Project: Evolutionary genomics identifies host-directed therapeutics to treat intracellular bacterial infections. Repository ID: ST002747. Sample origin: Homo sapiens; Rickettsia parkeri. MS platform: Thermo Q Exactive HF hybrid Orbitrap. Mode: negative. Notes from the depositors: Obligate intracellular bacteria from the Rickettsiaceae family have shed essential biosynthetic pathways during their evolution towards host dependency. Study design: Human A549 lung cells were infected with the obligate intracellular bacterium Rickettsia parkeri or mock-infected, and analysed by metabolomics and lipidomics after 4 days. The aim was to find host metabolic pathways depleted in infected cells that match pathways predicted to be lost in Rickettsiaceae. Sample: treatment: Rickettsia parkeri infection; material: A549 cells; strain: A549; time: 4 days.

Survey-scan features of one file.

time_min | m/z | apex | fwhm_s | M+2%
6.08 | 622.5421 | 1.7e6 | 5 | 10
6.08 | 623.4885 | 1.1e6 | 11 | -
6.08 | 1578.1478 | 4.1e5 | 5 | -
6.08 | 591.5725 | 3.6e5 | 4 | -
6.08 | 1249.8147 | 2.3e5 | 4 | -
6.08 | 1552.1323 | 1.0e6 | 4 | 55
6.08 | 765.3576 | 3.4e5 | 4 | -
6.08 | 703.5516 | 3.0e5 | 10 | -
6.09 | 782.3717 | 9.0e5 | 4 | -
6.09 | 1460.0698 | 5.7e5 | 5 | 41
6.09 | 508.3757 | 1.8e5 | 9 | -
6.09 | 721.3391 | 1.8e5 | 5 | -
6.10 | 768.3571 | 7.8e5 | 4 | -
6.10 | 759.5677 | 3.6e5 | 5 | -
6.10 | 1555.1429 | 3.3e5 | 4 | -
6.10 | 1540.1320 | 3.0e5 | 5 | -
6.10 | 767.1574 | 2.4e5 | 5 | -
6.10 | 1099.8174 | 2.1e5 | 3 | -
6.10 | 329.2486 | 2.0e5 | 13 | -
6.10 | 772.5218 | 2.0e5 | 4 | -
6.10 | 834.5260 | 2.0e5 | 4 | -
6.10 | 760.6271 | 1.8e5 | 5 | -
6.11 | 301.7869 | 7.3e5 | 3 | -
6.11 | 766.9228 | 5.5e5 | 3 | -
6.11 | 848.5417 | 4.0e5 | 5 | -
6.11 | 326.1872 | 2.1e5 | 3 | -
6.11 | 637.5034 | 2.0e5 | 6 | -
6.11 | 1136.7233 | 2.0e5 | 5 | -
6.11 | 720.3348 | 5.9e5 | 5 | -
6.11 | 1492.0754 | 3.1e5 | 5 | -
6.12 | 1563.1530 | 2.4e5 | 4 | -
6.12 | 1580.1539 | 2.2e5 | 4 | -
6.13 | 878.6295 | 5.0e5 | 6 | -
6.13 | 465.3253 | 2.0e5 | 16 | -
6.14 | 1461.0955 | 4.0e5 | 3 | -
6.14 | 864.6138 | 3.9e5 | 5 | -
6.14 | 1538.1415 | 3.3e5 | 3 | -
6.14 | 1541.1369 | 2.5e5 | 6 | -
6.14 | 829.5392 | 2.0e5 | 5 | -
6.14 | 679.5531 | 3.5e5 | 55 | -
